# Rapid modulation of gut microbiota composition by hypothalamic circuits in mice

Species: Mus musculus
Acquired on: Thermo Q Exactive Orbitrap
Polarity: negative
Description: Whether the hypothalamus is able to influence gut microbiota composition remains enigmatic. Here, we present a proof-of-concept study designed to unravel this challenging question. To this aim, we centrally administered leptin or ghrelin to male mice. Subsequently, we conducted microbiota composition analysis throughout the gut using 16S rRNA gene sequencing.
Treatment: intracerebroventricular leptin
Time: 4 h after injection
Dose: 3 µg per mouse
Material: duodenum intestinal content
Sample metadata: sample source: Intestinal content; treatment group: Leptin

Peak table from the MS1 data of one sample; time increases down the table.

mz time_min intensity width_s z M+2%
91.9906 1.51 1.0e5 26 - -
391.1775 1.51 8.0e4 16 - -
411.2389 1.56 5.9e5 10 - -
583.2949 1.56 5.7e5 13 - -
126.9534 1.56 5.1e5 10 - -
344.1539 1.56 4.2e5 10 - -
370.2342 1.56 2.2e5 16 - -
192.9820 1.56 2.1e5 23 - -
397.2241 1.56 2.0e5 23 - -
188.9505 1.61 4.8e5 20 - -
340.2243 1.61 4.1e5 16 - -
373.2236 1.61 2.5e5 16 - -
248.0963 1.61 2.4e5 13 - -
399.2033 1.61 2.0e5 26 - -
511.3277 1.61 1.8e5 10 - -
383.2078 1.61 1.7e5 26 - -
401.2188 1.67 7.4e5 23 - -
353.0337 1.67 5.5e5 13 - -
260.0233 1.67 5.3e5 13 - -
276.0182 1.67 2.5e5 20 - -
252.0877 1.67 2.4e5 17 - -
144.9930 1.67 1.7e5 56 - -
243.9680 1.67 1.6e5 23 - -
90.9816 1.67 1.2e5 56 - -
836.3372 1.67 1.1e5 13 - -
90.9931 1.67 5.5e4 92 - -
261.0073 1.72 7.0e5 10 - -
152.9971 1.72 4.8e5 10 - -
174.0781 1.72 4.7e5 10 - -
388.1800 1.72 4.7e5 17 - -
311.0232 1.72 2.8e5 13 - -
273.0375 1.72 1.9e5 16 - -
358.1697 1.72 1.2e5 16 - -
411.2027 1.72 1.2e5 20 - -
494.2947 1.72 1.1e5 16 - -
346.1333 1.72 9.7e4 23 - -
379.2128 1.78 7.1e5 23 1 -
377.1971 1.78 6.3e5 13 1 -
465.3223 1.78 2.7e5 16 - -
279.0001 1.78 2.2e5 13 - -
